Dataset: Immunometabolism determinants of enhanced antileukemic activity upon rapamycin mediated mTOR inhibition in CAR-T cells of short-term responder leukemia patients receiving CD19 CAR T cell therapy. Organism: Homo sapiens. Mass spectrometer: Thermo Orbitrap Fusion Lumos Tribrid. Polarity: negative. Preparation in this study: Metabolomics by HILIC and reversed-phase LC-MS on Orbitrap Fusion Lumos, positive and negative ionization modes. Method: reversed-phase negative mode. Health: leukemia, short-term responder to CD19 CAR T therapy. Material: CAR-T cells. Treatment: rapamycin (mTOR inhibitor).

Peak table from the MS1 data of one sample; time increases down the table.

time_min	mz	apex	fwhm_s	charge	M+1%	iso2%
0.07	671.649	3.0e5	10	-	-	-
0.07	187.942	3.0e5	13	-	-	-
0.07	188.913	2.8e5	11	-	-	-
0.07	670.658	2.6e5	4	-	-	-
0.07	280.869	2.5e5	6	-	-	-
0.07	338.840	2.3e5	6	-	-	-
0.07	732.622	2.2e5	5	1	30	52
0.07	479.797	2.1e5	4	-	-	-
0.07	550.728	2.0e5	4	-	-	-
0.07	100.953	1.9e5	9	-	-	-
0.07	704.647	1.9e5	6	1	24	32
0.07	667.653	1.9e5	5	1	40	73
0.07	817.578	1.8e5	8	1	45	41
0.07	376.851	1.7e5	7	-	-	-
0.07	264.874	1.7e5	5	-	-	-
0.07	339.859	1.7e5	11	-	-	-
0.07	406.811	1.7e5	5	1	27	-
0.07	232.903	1.6e5	12	-	-	-
0.07	439.808	1.5e5	6	1	22	37
0.07	187.929	1.5e5	11	-	-	-
0.07	770.584	1.5e5	4	1	77	-
0.07	384.846	1.5e5	8	-	-	-
0.07	478.799	1.4e5	4	-	-	-
0.07	307.867	1.3e5	6	-	-	-
0.07	584.696	1.3e5	5	1	44	-
0.07	237.898	1.3e5	6	-	-	-
0.07	353.849	1.3e5	9	-	-	-
0.07	456.793	1.2e5	4	-	-	-
0.07	539.733	1.2e5	4	-	-	-
0.07	333.867	1.2e5	6	-	-	-
0.07	385.845	1.2e5	7	-	-	-
0.07	626.648	1.2e5	3	-	-	-
0.07	978.477	1.1e5	4	-	-	-
0.07	312.841	1.0e5	8	-	-	-
0.07	442.750	1.0e5	4	-	-	-
0.07	312.860	1.0e5	6	-	-	-
0.07	160.918	9.9e4	9	-	-	-
0.07	845.584	9.7e4	2	-	-	-
0.07	767.641	9.7e4	6	-	-	-
0.07	260.863	9.6e4	4	-	-	-
0.07	294.869	9.3e4	10	-	-	-
0.07	412.785	9.3e4	6	-	-	-
0.07	238.916	8.9e4	3	-	-	-
0.07	502.761	8.8e4	7	-	-	-
0.07	201.932	8.8e4	12	-	-	-
0.07	101.952	8.8e4	12	-	-	-
0.07	916.514	8.6e4	4	1	75	-
0.07	490.761	8.1e4	7	-	-	-
0.07	780.587	7.7e4	5	-	-	-
0.07	229.937	7.5e4	6	-	-	-
0.07	172.958	7.5e4	12	-	-	-
0.07	618.690	7.3e4	6	-	-	-
0.07	832.547	7.3e4	5	-	-	-
0.07	241.911	7.2e4	4	-	-	-
0.07	820.583	7.2e4	6	-	-	-
0.07	337.823	7.2e4	6	-	-	-
0.08	349.867	4.3e5	9	1	12	-
0.08	416.797	2.8e5	10	1	18	-
0.08	620.712	2.2e5	6	-	-	-
0.08	918.510	2.1e5	4	1	41	34
0.08	342.824	2.0e5	10	-	-	-
0.08	105.936	2.0e5	10	-	-	-
0.08	567.727	2.0e5	6	-	-	-
0.08	484.771	1.6e5	7	-	-	-
0.08	551.727	1.6e5	5	-	-	-
0.08	621.711	1.5e5	7	-	-	-
0.08	562.727	1.4e5	8	1	27	44
0.08	485.769	1.2e5	6	-	-	-
0.08	708.657	1.2e5	6	-	-	-
0.08	332.869	1.1e5	7	-	-	-
0.08	840.566	9.8e4	5	-	-	-
0.08	333.859	8.9e4	8	-	-	-
0.08	143.939	8.6e4	11	-	-	-
0.08	676.651	8.3e4	7	-	-	-
0.08	339.839	8.3e4	9	-	-	-
0.08	560.685	8.2e4	5	-	-	-
0.09	404.847	7.2e5	10	-	-	-
0.09	472.761	3.8e5	8	1	19	-
0.09	474.781	2.5e5	7	-	-	-
0.09	544.691	2.1e5	8	-	-	-
0.09	298.835	1.8e5	10	-	-	-
0.09	618.765	1.6e5	10	1	22	-
0.09	654.679	1.3e5	7	1	28	30
0.09	475.780	1.3e5	7	-	-	-
0.09	398.760	1.2e5	8	-	-	-
0.09	304.909	1.0e5	18	-	-	-
0.09	766.641	1.0e5	6	-	-	-
0.09	690.621	9.2e4	7	-	-	-
0.09	402.851	8.5e4	11	-	-	-
0.09	403.850	7.8e4	12	-	-	-
0.09	414.802	7.8e4	10	-	-	-
0.09	470.765	7.6e4	7	-	-	-
0.09	348.895	7.4e4	8	-	-	-
0.10	466.817	2.2e5	9	-	-	-
0.10	106.944	2.0e5	26	-	-	-
0.10	148.919	1.6e5	54	-	-	-
0.10	190.920	1.5e5	11	-	-	-
0.10	546.689	1.1e5	8	-	-	-
0.10	146.933	8.1e4	4	-	-	-
0.10	152.905	8.0e4	10	-	-	-
0.12	320.887	2.3e5	18	-	-	-
0.12	474.760	1.6e5	9	-	-	-
0.12	406.847	1.3e5	16	-	-	-
0.12	405.849	8.4e4	10	-	-	-
0.13	258.916	5.8e5	20	-	-	-
0.13	344.867	3.8e5	17	-	-	-
0.13	408.823	1.9e5	13	-	-	-
0.13	325.833	1.5e5	12	-	-	-
0.13	102.934	1.4e5	38	-	-	-
0.14	599.717	6.5e5	14	1	22	-
0.14	136.910	5.4e5	18	-	-	-
0.14	451.791	2.2e5	17	-	-	-
0.14	194.924	2.0e5	54	-	-	-
0.14	324.835	2.0e5	11	-	-	-
0.14	362.784	1.4e5	10	-	-	-
0.14	582.715	1.2e5	11	1	47	-
0.14	654.645	1.0e5	10	1	41	57
0.14	316.801	8.3e4	13	-	-	-
0.15	656.715	1.4e5	18	1	40	-
0.16	472.834	1.9e5	14	-	-	-
0.16	436.785	9.7e4	15	-	-	-
0.16	566.720	8.3e4	13	-	-	-
0.16	603.714	7.7e4	17	-	-	-
0.17	182.897	3.2e5	18	-	-	-
0.17	601.718	2.1e5	15	-	-	-
0.17	597.722	1.7e5	13	1	62	-
0.17	716.645	8.7e4	16	-	-	-
0.19	466.795	2.9e5	15	-	-	-
0.19	494.790	2.2e5	14	1	22	-
0.19	667.705	2.1e5	12	-	-	-
0.19	138.907	1.7e5	17	-	-	-
0.19	246.864	1.4e5	28	-	-	-
0.19	521.774	4.6e5	17	-	-	-
0.19	305.861	4.0e5	25	-	-	-
0.19	146.924	3.9e5	54	-	-	-
0.19	420.790	1.4e5	17	-	-	-
0.19	207.919	1.4e5	18	-	-	-
0.19	452.790	1.3e5	17	-	-	-
0.19	443.758	1.2e5	15	-	-	-
0.19	669.706	8.7e4	14	-	-	-
0.19	611.718	8.4e4	20	-	-	-
0.19	128.878	7.5e4	16	-	-	-
0.21	519.778	1.0e5	16	-	-	-
0.21	457.763	8.6e4	16	-	-	-
0.23	531.763	7.3e4	15	-	-	-
0.24	132.868	6.4e5	15	-	-	-
0.24	134.865	5.8e5	14	-	-	-
0.24	297.827	2.3e5	26	-	-	-
0.24	136.863	2.0e5	14	-	-	-
0.24	170.871	1.6e5	16	-	-	-
0.24	263.866	1.4e5	28	-	-	-
0.24	357.838	9.6e4	21	-	-	-
0.25	290.854	4.8e5	30	-	-	-
0.25	455.787	3.1e5	25	-	-	-
0.25	644.715	1.3e5	18	-	-	-
0.25	570.714	1.2e5	20	-	-	-
0.25	126.881	1.1e5	14	-	-	-
0.25	172.868	1.1e5	15	-	-	-
0.25	457.784	1.1e5	30	-	-	-
0.26	496.789	1.9e5	28	-	-	-
0.28	326.903	9.2e4	24	-	-	-
0.30	299.826	7.5e4	42	-	-	-
0.31	385.833	1.7e5	28	-	-	-
0.31	511.792	1.3e5	19	1	22	-
0.31	523.774	1.2e5	28	-	-	-
0.31	190.889	1.2e5	51	-	-	-
0.31	294.831	1.2e5	31	-	-	-
0.32	461.794	9.2e4	26	-	-	-
0.33	566.771	1.3e5	35	-	-	-
0.33	160.893	9.7e4	51	-	-	-
0.33	465.787	9.3e4	19	-	-	-
0.33	492.771	7.9e4	31	-	-	-
0.34	375.843	4.2e5	31	-	-	-
0.34	180.973	3.0e5	44	-	-	-
0.34	306.859	1.8e5	43	-	-	-
0.34	499.786	1.4e5	26	-	-	-
0.34	178.978	1.4e5	40	-	-	-
0.34	159.894	8.4e4	52	-	-	-
0.34	188.888	8.0e4	50	-	-	-
0.35	192.929	4.8e5	55	-	-	-
0.35	615.712	1.3e5	33	1	22	-
0.35	358.841	8.6e4	35	-	-	-
0.37	434.143	1.1e5	29	-	-	-
0.38	274.859	1.4e5	42	1	17	-
0.38	247.962	7.4e4	42	-	-	-
0.39	407.781	3.2e5	32	-	-	-
0.39	441.787	7.9e4	40	-	-	-
0.40	348.860	1.5e5	40	-	-	-
0.40	475.769	9.3e4	32	-	-	-
0.42	197.902	3.8e5	39	-	-	-
0.42	135.902	3.8e5	39	-	-	-
0.42	206.973	1.8e5	40	-	-	-
0.42	179.936	1.8e5	47	-	-	-
0.42	199.899	1.6e5	36	-	-	-
0.42	229.874	1.4e5	43	-	-	-
0.42	137.899	1.2e5	39	-	-	-
0.42	424.114	1.0e5	20	1	18	-
0.42	395.781	7.9e4	44	-	-	-
0.42	187.889	7.5e4	51	-	-	-
0.42	469.781	4.6e5	44	-	-	-
